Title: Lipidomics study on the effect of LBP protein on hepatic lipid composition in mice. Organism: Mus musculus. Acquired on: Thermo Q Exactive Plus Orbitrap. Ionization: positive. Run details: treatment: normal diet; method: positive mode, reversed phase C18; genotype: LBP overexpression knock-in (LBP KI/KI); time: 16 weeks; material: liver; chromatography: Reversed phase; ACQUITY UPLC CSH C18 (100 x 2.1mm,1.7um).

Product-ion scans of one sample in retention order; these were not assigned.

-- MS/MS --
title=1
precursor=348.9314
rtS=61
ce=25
201.9346/1.00
185.9606/0.38
140.0689/0.02
348.9317/0.02

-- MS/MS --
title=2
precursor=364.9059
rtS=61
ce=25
201.9345/1.00
194.1158/0.04

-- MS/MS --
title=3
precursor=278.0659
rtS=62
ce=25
278.0650/1.00
234.0402/0.56
201.9347/0.31
114.8941/0.18
203.9318/0.16
232.2139/0.07
112.8971/0.06
132.0905/0.06
144.8701/0.06
75.9757/0.05

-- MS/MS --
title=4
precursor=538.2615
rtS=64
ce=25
502.2605/1.00
148.0045/0.94
484.2511/0.88
520.2665/0.80
413.2682/0.54
395.2572/0.52
377.2453/0.08
359.2352/0.07
163.9784/0.06
337.2549/0.04

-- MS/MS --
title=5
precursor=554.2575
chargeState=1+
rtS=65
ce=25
554.2561/1.00
536.2462/0.57
518.2360/0.53
429.2422/0.39
500.2253/0.30
163.9785/0.24
411.2312/0.23
184.0742/0.04
201.9342/0.02
536.1520/0.02

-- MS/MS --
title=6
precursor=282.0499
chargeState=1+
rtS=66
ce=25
150.0781/1.00
282.0484/0.76
195.0005/0.09
89.0608/0.08
150.0082/0.05
120.0536/0.04
223.0240/0.04
265.2036/0.04
81.0708/0.04
265.2536/0.04

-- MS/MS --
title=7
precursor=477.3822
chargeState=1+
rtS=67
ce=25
102.1286/1.00

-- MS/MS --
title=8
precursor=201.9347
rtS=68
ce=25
201.9346/1.00
84.9122/0.72
185.0820/0.19
159.9698/0.07
167.1070/0.06
142.0869/0.06
184.1341/0.06
149.0603/0.05
167.0715/0.05
170.1183/0.05

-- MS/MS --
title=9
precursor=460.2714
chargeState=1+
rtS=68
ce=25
119.0863/1.00
135.0811/0.24
415.2131/0.11
281.1396/0.05
129.0553/0.03
147.0657/0.03

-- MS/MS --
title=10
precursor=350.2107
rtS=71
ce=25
171.1208/1.00
181.9622/0.56
201.9358/0.41
262.2532/0.39
308.2606/0.31
262.9115/0.31
140.8922/0.28

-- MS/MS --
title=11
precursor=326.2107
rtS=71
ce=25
239.0259/1.00
326.2098/0.44
89.0607/0.29
308.2635/0.22
291.1957/0.20
281.2487/0.20
310.2944/0.19

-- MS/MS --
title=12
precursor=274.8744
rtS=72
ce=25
256.2645/1.00
106.0871/0.62
88.0766/0.45
122.9253/0.40

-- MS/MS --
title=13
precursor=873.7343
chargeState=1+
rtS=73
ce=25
873.7273/1.00
226.9614/0.70
201.9342/0.39
415.8499/0.31
121.8951/0.27
138.8947/0.23

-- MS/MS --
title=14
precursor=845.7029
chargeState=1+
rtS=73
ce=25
228.0463/1.00
228.0243/0.99
845.7017/0.97
201.9353/0.88
120.8727/0.58

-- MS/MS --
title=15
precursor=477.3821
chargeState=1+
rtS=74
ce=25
102.1286/1.00

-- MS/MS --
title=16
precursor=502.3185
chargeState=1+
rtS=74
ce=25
88.1130/1.00
467.3821/0.17
313.2743/0.15
229.1443/0.08
229.7972/0.04
466.2826/0.04
201.9353/0.04
181.9623/0.04
116.0716/0.03
164.0068/0.03

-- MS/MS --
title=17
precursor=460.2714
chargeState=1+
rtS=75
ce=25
119.0863/1.00
135.0811/0.24
415.2131/0.10
281.1395/0.05
147.0660/0.03
129.0553/0.03

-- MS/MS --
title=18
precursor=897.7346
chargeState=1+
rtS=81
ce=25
897.7287/1.00
201.9351/0.20
229.7445/0.14
467.7719/0.12
634.9551/0.11
660.2639/0.11
217.7753/0.10
114.0188/0.09

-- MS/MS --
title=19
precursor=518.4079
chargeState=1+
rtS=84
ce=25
184.0741/1.00
104.1079/0.08
483.3728/0.07
313.2752/0.05
227.1281/0.04
500.3166/0.03
86.0977/0.03
245.1386/0.03

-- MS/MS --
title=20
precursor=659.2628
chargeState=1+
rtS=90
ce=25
659.2595/1.00
298.9931/0.83
479.1891/0.82
532.2524/0.35
89.0605/0.22
497.2018/0.19
146.9829/0.19
229.8030/0.18
361.2763/0.18
133.0863/0.17

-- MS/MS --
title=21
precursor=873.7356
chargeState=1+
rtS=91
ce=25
873.7332/1.00
227.0275/0.15
104.1082/0.14
574.4924/0.09
576.5063/0.08
748.0877/0.08
229.8850/0.08
260.2961/0.08
582.1222/0.07
575.5119/0.07

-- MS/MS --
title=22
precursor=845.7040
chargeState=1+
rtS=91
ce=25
845.6978/1.00
87.6418/0.43
840.0530/0.35
127.3604/0.31
117.7205/0.30
96.7366/0.30
129.1787/0.29

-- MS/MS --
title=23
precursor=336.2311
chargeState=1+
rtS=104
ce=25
78.2075/1.00
96.6230/0.99
114.9046/0.94

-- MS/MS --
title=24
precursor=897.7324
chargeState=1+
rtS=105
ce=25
897.7339/1.00
104.1078/0.28
483.2531/0.06
339.7117/0.06
275.0927/0.06
116.0462/0.06

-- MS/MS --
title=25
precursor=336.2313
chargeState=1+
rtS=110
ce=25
336.2274/1.00
229.1720/0.27
192.9074/0.18
201.8234/0.16

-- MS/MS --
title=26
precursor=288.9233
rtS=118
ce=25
90.9776/1.00
220.9354/0.54
110.9252/0.04
149.8639/0.03
175.7962/0.03
271.1676/0.03
175.9951/0.03

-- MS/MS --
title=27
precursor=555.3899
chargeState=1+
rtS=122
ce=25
496.3422/1.00
104.1078/0.52
184.0739/0.52
155.0112/0.15
478.3300/0.15
313.2741/0.14
393.7064/0.04
110.9284/0.04
429.8617/0.04
104.9673/0.03

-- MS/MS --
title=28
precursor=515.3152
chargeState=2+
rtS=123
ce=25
104.1078/1.00
515.3151/0.56
478.3307/0.19
485.7773/0.15
926.5251/0.09
313.2735/0.07
86.0972/0.05
534.2854/0.05
478.2608/0.03
449.1971/0.03

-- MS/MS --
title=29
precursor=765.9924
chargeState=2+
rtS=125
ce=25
518.3240/1.00
104.1079/0.91
459.2501/0.77
519.3275/0.18
460.2521/0.12
1013.6467/0.08
86.0975/0.07
146.9829/0.05
437.2045/0.03
459.1750/0.03

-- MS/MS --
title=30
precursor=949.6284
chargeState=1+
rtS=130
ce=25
496.3421/1.00
104.1079/0.67
184.0742/0.59
478.3310/0.15
226.9696/0.05
86.0972/0.04
459.2497/0.03
226.9929/0.03
518.3193/0.02
496.4043/0.02

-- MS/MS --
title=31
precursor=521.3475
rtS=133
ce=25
184.0741/1.00
104.1078/0.34
521.3455/0.30
462.2585/0.24
185.0779/0.24
105.1114/0.10
503.3338/0.07
461.2596/0.06
86.0975/0.04
516.3806/0.03

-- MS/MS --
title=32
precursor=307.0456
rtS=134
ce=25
307.0428/1.00
175.0023/0.53
289.1804/0.40
90.9778/0.27
175.0220/0.26
271.1703/0.23
123.0811/0.22
275.2018/0.21
95.0867/0.20
261.1860/0.19

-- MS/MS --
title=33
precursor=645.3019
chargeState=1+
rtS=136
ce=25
465.2372/1.00
286.9914/0.39
645.3004/0.37

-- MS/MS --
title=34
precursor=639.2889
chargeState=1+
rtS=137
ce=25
639.2870/1.00
477.2314/0.22
184.0739/0.18
583.2510/0.06
298.9891/0.05
316.9969/0.05
391.0345/0.05
495.2403/0.04
104.1077/0.04
373.0220/0.04

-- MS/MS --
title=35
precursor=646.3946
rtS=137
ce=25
341.3064/1.00
466.2407/0.49
286.9913/0.18
184.0746/0.17
465.2364/0.16
155.0106/0.09
287.9949/0.06
341.3539/0.04
565.3062/0.04
421.2715/0.03

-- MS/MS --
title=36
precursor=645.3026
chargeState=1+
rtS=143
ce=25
465.2374/1.00
286.9914/0.41
645.3004/0.39
465.3141/0.03
465.1605/0.02

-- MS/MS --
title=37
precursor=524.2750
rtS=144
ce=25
463.2212/1.00
524.2736/0.80
184.0740/0.33
104.1078/0.23
167.9806/0.21
185.0772/0.11
186.0790/0.08
481.2327/0.08
506.3537/0.08
105.1112/0.08

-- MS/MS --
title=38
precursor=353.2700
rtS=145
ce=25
95.0863/1.00
121.1016/0.74
109.1017/0.64
81.0706/0.61
279.2332/0.60
123.1169/0.49
261.2227/0.49
137.1330/0.48
293.2129/0.47
336.2976/0.46

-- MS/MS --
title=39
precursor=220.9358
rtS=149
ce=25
90.9776/1.00
175.1123/0.05
203.1084/0.05
203.1808/0.05
161.1329/0.05
95.0868/0.04
161.0962/0.03
119.0876/0.03
179.1062/0.03
203.1446/0.03

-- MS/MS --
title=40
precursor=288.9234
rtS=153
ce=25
90.9776/1.00
220.9354/0.54
229.1553/0.03

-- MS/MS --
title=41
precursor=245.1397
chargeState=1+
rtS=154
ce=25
189.1132/1.00
245.1369/0.92
125.0967/0.82
97.1022/0.50
83.0863/0.25
161.1332/0.20
227.1283/0.19
81.0706/0.18
133.1018/0.18
171.1024/0.17

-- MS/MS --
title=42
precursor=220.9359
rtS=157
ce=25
90.9776/1.00
81.0707/0.04
203.1089/0.03
119.0862/0.03
203.1435/0.03
109.1026/0.03
203.1811/0.02
93.0710/0.02
164.0469/0.02
179.9034/0.02

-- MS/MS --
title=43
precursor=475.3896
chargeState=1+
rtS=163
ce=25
194.1161/1.00
227.1848/0.04
194.1367/0.02

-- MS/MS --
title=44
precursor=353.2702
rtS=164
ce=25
353.2738/1.00
81.0707/0.49
95.0868/0.44
261.2224/0.38
279.2312/0.35
121.1014/0.34
109.1018/0.33
217.0802/0.25
306.9077/0.25
280.1578/0.25

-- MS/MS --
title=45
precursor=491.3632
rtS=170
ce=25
210.0901/1.00
422.8056/0.41
485.8112/0.09
395.8180/0.08
456.3412/0.08
121.8963/0.06
168.9370/0.05

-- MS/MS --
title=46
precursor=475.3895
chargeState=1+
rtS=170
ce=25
194.1160/1.00

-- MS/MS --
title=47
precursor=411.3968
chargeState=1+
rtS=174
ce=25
393.3857/1.00
411.3992/0.87
394.3687/0.22
376.3604/0.05
109.1022/0.05
242.2822/0.04
110.9356/0.04
193.2241/0.04
289.1813/0.04
178.8839/0.04

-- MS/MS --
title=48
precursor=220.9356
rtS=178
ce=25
90.9775/1.00
203.1083/0.06
175.1126/0.05
179.9032/0.04
161.0974/0.04
168.9937/0.03
203.1796/0.03
161.1335/0.03
109.0656/0.03
203.1452/0.03

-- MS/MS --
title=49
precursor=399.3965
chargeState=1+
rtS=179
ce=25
381.3159/1.00
95.0867/0.79
319.2990/0.69
81.0707/0.67
97.1023/0.54
336.3261/0.53
354.3393/0.44
77.9069/0.39
310.8214/0.39
121.0287/0.36

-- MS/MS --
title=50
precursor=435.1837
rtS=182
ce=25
435.1839/1.00
367.1955/0.30
171.1497/0.22
154.1230/0.18
220.9356/0.08
226.9130/0.07
225.1423/0.04
90.9773/0.04
301.6701/0.04
150.8390/0.03

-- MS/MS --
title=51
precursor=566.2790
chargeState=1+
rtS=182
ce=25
477.2312/1.00
520.2733/0.54
425.3256/0.15
495.2424/0.14
459.2227/0.10
498.1570/0.09
518.2574/0.08
104.1079/0.06
561.3030/0.05
500.2477/0.05

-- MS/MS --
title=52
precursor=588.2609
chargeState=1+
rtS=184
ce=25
527.2075/1.00
542.2575/0.11
468.2160/0.10
568.2346/0.05
104.1075/0.04
545.2183/0.02
247.9617/0.02
529.2676/0.02
275.9942/0.02
527.3012/0.02

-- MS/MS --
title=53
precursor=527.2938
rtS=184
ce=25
466.2404/1.00
527.2941/0.96
167.9806/0.24
184.0745/0.12
465.2356/0.12
104.1080/0.10
105.1114/0.06
186.0797/0.05
484.2499/0.05
342.3107/0.04

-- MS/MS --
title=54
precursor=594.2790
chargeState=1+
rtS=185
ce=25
526.2898/1.00
465.2369/0.52
167.9805/0.10
184.0744/0.03
104.1081/0.03
110.9299/0.03
485.1953/0.02
97.1026/0.02

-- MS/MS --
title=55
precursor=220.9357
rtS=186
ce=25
90.9775/1.00
203.1077/0.05
203.1450/0.05
175.1125/0.05
203.1800/0.04
81.0707/0.03
93.0706/0.03
133.1016/0.03
161.1336/0.03
192.0096/0.02

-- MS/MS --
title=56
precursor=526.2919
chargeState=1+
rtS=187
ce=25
465.2373/1.00
526.2922/0.79
167.9805/0.22
184.0741/0.15
104.1079/0.12
185.0778/0.06
483.2473/0.05
341.3064/0.05
105.1113/0.04
186.0792/0.04

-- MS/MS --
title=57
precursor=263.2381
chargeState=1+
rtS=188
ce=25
263.2375/1.00
245.2284/0.54
95.0863/0.26
81.0706/0.21
109.1018/0.17
161.1330/0.16
121.1018/0.14
175.1481/0.13
133.1019/0.13
147.1174/0.11

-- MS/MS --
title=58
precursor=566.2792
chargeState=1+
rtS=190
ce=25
477.2306/1.00
520.2731/0.55
425.3271/0.15
459.2213/0.11
495.2404/0.10
518.2628/0.08
561.2984/0.08
371.1107/0.07
282.2793/0.07
230.1618/0.06

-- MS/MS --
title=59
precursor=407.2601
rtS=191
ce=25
366.2330/1.00
338.2382/0.35
407.2574/0.09
320.2269/0.07
384.2408/0.04
109.0843/0.03
395.2313/0.03
180.8889/0.03
139.0499/0.03
235.0669/0.03

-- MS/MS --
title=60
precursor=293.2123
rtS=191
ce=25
293.2093/1.00
275.2020/0.74
257.1920/0.20
247.2066/0.18
95.0867/0.15
149.0972/0.14
81.0711/0.13
165.0926/0.11
229.1626/0.11
131.0862/0.11

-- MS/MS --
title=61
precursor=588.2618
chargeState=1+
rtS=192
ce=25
527.2083/1.00
468.2196/0.14
542.2623/0.14
568.2311/0.06
144.8935/0.04
421.0252/0.03
546.9559/0.03
431.1620/0.03
367.8533/0.03
78.0213/0.03

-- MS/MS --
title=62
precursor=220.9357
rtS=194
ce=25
90.9776/1.00
175.1119/0.03
203.1087/0.03
147.1182/0.03
119.0866/0.02
179.9029/0.02

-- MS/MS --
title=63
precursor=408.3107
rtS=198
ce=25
250.1788/1.00
81.0193/0.65
367.2363/0.54
90.9775/0.27
266.1735/0.24
220.9351/0.23
221.1755/0.20
195.1236/0.19
229.7730/0.19
339.2396/0.19

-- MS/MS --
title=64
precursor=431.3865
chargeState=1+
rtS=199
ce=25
294.8789/1.00
228.1979/0.52
226.9531/0.52
95.0865/0.47
347.1726/0.38
81.0708/0.37
300.1415/0.35
417.0037/0.34
288.9254/0.34
130.9776/0.32

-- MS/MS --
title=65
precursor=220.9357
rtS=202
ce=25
90.9776/1.00
203.1806/0.03
203.1074/0.03
161.0969/0.03
179.9039/0.02
175.1126/0.02
203.1441/0.02

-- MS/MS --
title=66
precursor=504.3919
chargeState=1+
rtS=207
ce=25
461.2655/1.00
469.3550/0.28
313.2754/0.27
443.2537/0.24
213.1134/0.18
231.1233/0.15
227.2678/0.11
341.3080/0.09
341.2661/0.08
298.3310/0.07

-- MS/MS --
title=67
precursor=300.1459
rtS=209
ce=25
300.1458/1.00
169.9869/0.07
265.1816/0.05
265.2153/0.03
144.8787/0.03
234.9635/0.03
133.0863/0.03
247.1708/0.03
229.2264/0.02
75.8882/0.02

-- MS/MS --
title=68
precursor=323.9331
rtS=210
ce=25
229.1231/1.00
258.2243/0.83
153.1410/0.66
97.1285/0.64

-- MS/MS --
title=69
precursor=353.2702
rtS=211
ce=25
353.2740/1.00
81.0708/0.61
109.1020/0.55
279.2334/0.54
95.0863/0.46
135.1175/0.41
121.1020/0.39
261.2222/0.36
293.2130/0.26
90.9776/0.24

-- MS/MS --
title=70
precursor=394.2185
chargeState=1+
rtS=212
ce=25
335.1684/1.00
334.1593/0.53
195.1230/0.18
332.1453/0.14
353.1784/0.13
376.1963/0.11
277.0895/0.10
250.9376/0.08
203.2399/0.08

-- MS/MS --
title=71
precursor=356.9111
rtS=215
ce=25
220.9357/1.00
90.9775/0.58
288.9237/0.42
311.2948/0.18
95.0863/0.09
246.2304/0.08
95.9246/0.06

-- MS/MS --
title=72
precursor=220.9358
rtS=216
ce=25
90.9776/1.00
175.1129/0.03

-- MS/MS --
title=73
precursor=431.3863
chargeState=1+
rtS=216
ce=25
294.8806/1.00
90.9779/0.61
228.8257/0.51
226.9530/0.50
158.9656/0.35
424.3084/0.29
140.0126/0.29

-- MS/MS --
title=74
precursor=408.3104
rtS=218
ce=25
250.1787/1.00
90.9774/0.85
81.0195/0.77
195.1241/0.58
89.0602/0.43
110.9292/0.43
178.1214/0.38
122.0583/0.33
154.0960/0.33
158.9158/0.29

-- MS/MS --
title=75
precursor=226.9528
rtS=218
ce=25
90.9776/1.00
158.9650/0.14
191.1078/0.09
210.1857/0.07
186.0589/0.07
189.1131/0.07
125.0968/0.07
204.0191/0.06
222.0285/0.06
167.0715/0.06

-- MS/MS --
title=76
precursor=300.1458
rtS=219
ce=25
300.1457/1.00
169.9866/0.05
133.0866/0.04
228.8000/0.04
265.1820/0.03
237.9487/0.02
75.0344/0.02
109.1022/0.02
110.9264/0.02
247.1707/0.02

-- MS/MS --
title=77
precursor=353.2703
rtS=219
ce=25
353.2745/1.00
95.0862/0.52
109.1022/0.42
279.2332/0.36
135.1173/0.31
81.0708/0.29
123.1169/0.28
83.0865/0.28
90.9776/0.25
261.2214/0.25

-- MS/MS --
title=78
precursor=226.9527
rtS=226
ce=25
90.9776/1.00
158.9648/0.15
191.1069/0.09
186.0580/0.08
125.0970/0.07
204.0192/0.06
222.0298/0.06
209.1549/0.05
113.9643/0.04
189.1136/0.04

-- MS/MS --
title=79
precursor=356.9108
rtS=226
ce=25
220.9359/1.00
90.9777/0.61
288.9234/0.35
311.2953/0.14
133.1019/0.09
206.8647/0.08
166.0704/0.06

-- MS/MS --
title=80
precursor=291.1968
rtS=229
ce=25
159.0284/1.00
291.1949/0.61
273.1856/0.16
193.1224/0.09
90.9773/0.09
263.2019/0.07
165.0914/0.07
179.1070/0.07
245.1907/0.07
164.9214/0.06

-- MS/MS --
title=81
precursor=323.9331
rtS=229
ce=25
175.9700/1.00
232.9277/0.96
151.2932/0.91
86.0696/0.87
90.2996/0.83
182.3993/0.81

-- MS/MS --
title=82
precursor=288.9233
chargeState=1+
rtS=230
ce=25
90.9775/1.00
220.9354/0.59

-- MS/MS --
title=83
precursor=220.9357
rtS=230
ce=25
90.9776/1.00
175.1128/0.03
133.1017/0.03
107.0865/0.03
110.9253/0.03
95.0861/0.02
147.1180/0.02
203.1440/0.02
81.0711/0.02

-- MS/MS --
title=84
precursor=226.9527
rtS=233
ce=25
90.9776/1.00
158.9648/0.12
191.1067/0.09
189.1133/0.06
125.0970/0.06
204.0191/0.06
186.0594/0.06
163.1122/0.05
97.1022/0.04
107.0863/0.04

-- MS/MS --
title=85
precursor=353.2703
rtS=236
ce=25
353.2739/1.00
279.2328/0.56
95.0862/0.51
109.1021/0.39
81.0707/0.36
121.1016/0.30
90.9775/0.27
135.1178/0.26
164.9215/0.24
251.2380/0.22

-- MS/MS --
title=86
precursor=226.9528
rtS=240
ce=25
90.9775/1.00
158.9647/0.14
186.0592/0.07
125.0971/0.07
204.0197/0.06
191.1082/0.06
189.1134/0.06
222.0293/0.05
81.0708/0.04
167.0710/0.04

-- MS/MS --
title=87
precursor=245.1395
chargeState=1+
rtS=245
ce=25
189.1131/1.00
125.0969/0.99
245.1374/0.94
97.1017/0.41
83.0863/0.26
107.0862/0.20
171.1019/0.20
227.1284/0.17
113.9644/0.13
111.0812/0.13

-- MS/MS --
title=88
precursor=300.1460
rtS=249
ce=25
300.1459/1.00
169.9864/0.06
265.2161/0.04
265.1815/0.04
234.9631/0.04
133.0871/0.04
89.0603/0.03
220.2113/0.03
216.9523/0.03
109.1019/0.02

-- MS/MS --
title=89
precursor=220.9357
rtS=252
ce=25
90.9776/1.00
203.1081/0.03
179.9041/0.02
203.1799/0.02

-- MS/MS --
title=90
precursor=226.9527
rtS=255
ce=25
90.9776/1.00
158.9646/0.14
125.0968/0.08
186.0596/0.07
191.1080/0.06
204.0184/0.04
189.1132/0.04
222.0295/0.04
209.1182/0.04
97.1019/0.03

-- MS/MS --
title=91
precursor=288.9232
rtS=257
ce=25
90.9776/1.00
220.9355/0.54

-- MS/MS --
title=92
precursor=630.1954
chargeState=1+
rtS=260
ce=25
357.0699/1.00
355.0705/0.60
356.0713/0.42
91.0580/0.33
313.2739/0.29
314.2767/0.28
285.0107/0.27
223.0648/0.27
373.0990/0.25
299.0598/0.22

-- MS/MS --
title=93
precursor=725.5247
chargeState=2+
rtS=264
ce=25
133.0866/1.00
89.0605/0.87
177.1125/0.61
98.2631/0.32
94.3532/0.29
504.1602/0.28
776.4012/0.28
295.9584/0.26
537.8176/0.26
301.5390/0.26

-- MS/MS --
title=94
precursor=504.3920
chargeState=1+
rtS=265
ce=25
469.3520/1.00
313.2753/0.54
231.1232/0.41
461.2641/0.37
213.1116/0.36
220.9334/0.26
180.8217/0.22
383.2786/0.21
191.8697/0.19

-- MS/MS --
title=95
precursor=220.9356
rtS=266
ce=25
90.9776/1.00
175.1125/0.03
133.1021/0.03
109.1019/0.03
161.1326/0.02
95.0862/0.02
161.0972/0.02
203.1798/0.02

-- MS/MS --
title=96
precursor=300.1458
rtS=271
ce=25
300.1453/1.00
169.9864/0.05
265.1807/0.04
265.2158/0.04
234.9613/0.04
89.0603/0.04
216.9512/0.03
95.0861/0.03
247.1707/0.02
133.0866/0.02

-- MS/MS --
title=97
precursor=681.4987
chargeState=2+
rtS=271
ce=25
89.0606/1.00
133.0864/0.95
177.1127/0.46
117.0922/0.21
221.1405/0.20
110.9259/0.18
85.1019/0.18
194.0946/0.16
237.0326/0.15
156.5549/0.15

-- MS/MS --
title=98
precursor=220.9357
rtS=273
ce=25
90.9775/1.00
203.1076/0.03
203.1441/0.02
203.1801/0.02
161.1333/0.02

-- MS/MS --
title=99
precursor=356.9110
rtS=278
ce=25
220.9354/1.00
90.9775/0.66
288.9218/0.38
311.2952/0.17
144.8904/0.08
187.0455/0.08
294.8964/0.07
155.1900/0.07

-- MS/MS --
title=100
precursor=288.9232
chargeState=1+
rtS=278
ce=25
90.9775/1.00
220.9355/0.44

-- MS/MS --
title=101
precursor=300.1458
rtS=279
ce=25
300.1457/1.00
169.9865/0.06
89.0606/0.04
234.9619/0.03
229.9573/0.03
265.2166/0.03
265.1824/0.02
81.0708/0.02
216.9536/0.02
133.0865/0.02

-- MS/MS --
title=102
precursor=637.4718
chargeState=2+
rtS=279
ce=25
89.0606/1.00
133.0867/0.91
177.1129/0.52
229.5560/0.18
85.1020/0.17
1042.2137/0.17
116.3276/0.15
239.9571/0.15
514.5544/0.15
88.6509/0.13

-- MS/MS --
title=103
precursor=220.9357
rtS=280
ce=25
90.9776/1.00
133.1012/0.02
119.0862/0.02
161.1328/0.02
203.1794/0.02

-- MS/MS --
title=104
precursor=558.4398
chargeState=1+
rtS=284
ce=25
558.4385/1.00
256.2641/0.36
90.9777/0.02
422.1800/0.01
517.9423/0.01
130.8972/0.01
339.2877/0.01
110.9235/0.01

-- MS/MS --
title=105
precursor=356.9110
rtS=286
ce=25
220.9356/1.00
90.9775/0.64
288.9235/0.36
311.2953/0.24
95.0862/0.09
109.0126/0.07
196.7887/0.06

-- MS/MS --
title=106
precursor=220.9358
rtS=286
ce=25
90.9776/1.00
175.1110/0.03
161.1334/0.03
203.1078/0.02

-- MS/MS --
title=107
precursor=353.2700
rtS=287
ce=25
95.0864/1.00
109.1019/0.90
261.2220/0.72
279.2335/0.63
81.0708/0.61
121.1021/0.59
293.2139/0.54
107.0860/0.52
217.0815/0.45
90.9778/0.44

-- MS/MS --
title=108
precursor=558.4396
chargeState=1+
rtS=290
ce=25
558.4389/1.00
256.2643/0.36
229.1787/0.01
246.2423/0.01

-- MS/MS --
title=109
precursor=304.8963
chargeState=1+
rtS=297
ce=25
90.9774/1.00
287.1666/0.12
106.9515/0.10

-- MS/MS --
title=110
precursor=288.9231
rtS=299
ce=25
90.9776/1.00
220.9355/0.56

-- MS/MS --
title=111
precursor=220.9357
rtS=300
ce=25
90.9775/1.00
161.0959/0.02
119.0862/0.02
203.1446/0.02
161.1332/0.02
95.0868/0.02

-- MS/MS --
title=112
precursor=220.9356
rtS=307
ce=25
90.9776/1.00
175.1133/0.02
123.0812/0.02

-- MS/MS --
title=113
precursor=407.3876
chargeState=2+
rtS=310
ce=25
407.3879/1.00
694.5767/0.02
267.3146/0.02
424.2126/0.01
295.1525/0.01
332.2448/0.01
661.2617/0.01
233.8647/0.01
93.6376/0.01
167.0390/0.01

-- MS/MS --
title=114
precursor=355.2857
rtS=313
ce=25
355.2849/1.00
81.0708/0.33
95.0863/0.29
109.1020/0.23
308.9013/0.22
97.1018/0.21
83.0864/0.21
263.2375/0.21
245.2266/0.17
299.2595/0.16

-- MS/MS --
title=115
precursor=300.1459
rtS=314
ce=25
300.1460/1.00
169.9861/0.05
265.1814/0.03
234.9621/0.03
133.0864/0.03
216.9521/0.03
89.0605/0.03
110.9318/0.02
189.8915/0.02
169.1212/0.02

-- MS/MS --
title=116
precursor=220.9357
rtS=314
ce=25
90.9776/1.00
161.0964/0.03
203.1072/0.02
133.1019/0.02

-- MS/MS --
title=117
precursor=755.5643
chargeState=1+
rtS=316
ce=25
480.2792/1.00
126.0228/0.64
462.2695/0.62
337.2541/0.35
355.2651/0.21
319.2444/0.12
229.9164/0.06
498.2888/0.06
159.1181/0.05
565.2705/0.05

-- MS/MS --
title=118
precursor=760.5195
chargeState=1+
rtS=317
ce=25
148.0046/1.00
502.2617/0.54
520.2725/0.22
184.0745/0.12
484.2494/0.11
395.2603/0.07
301.0615/0.04
299.0633/0.04
162.8821/0.03
627.1291/0.03
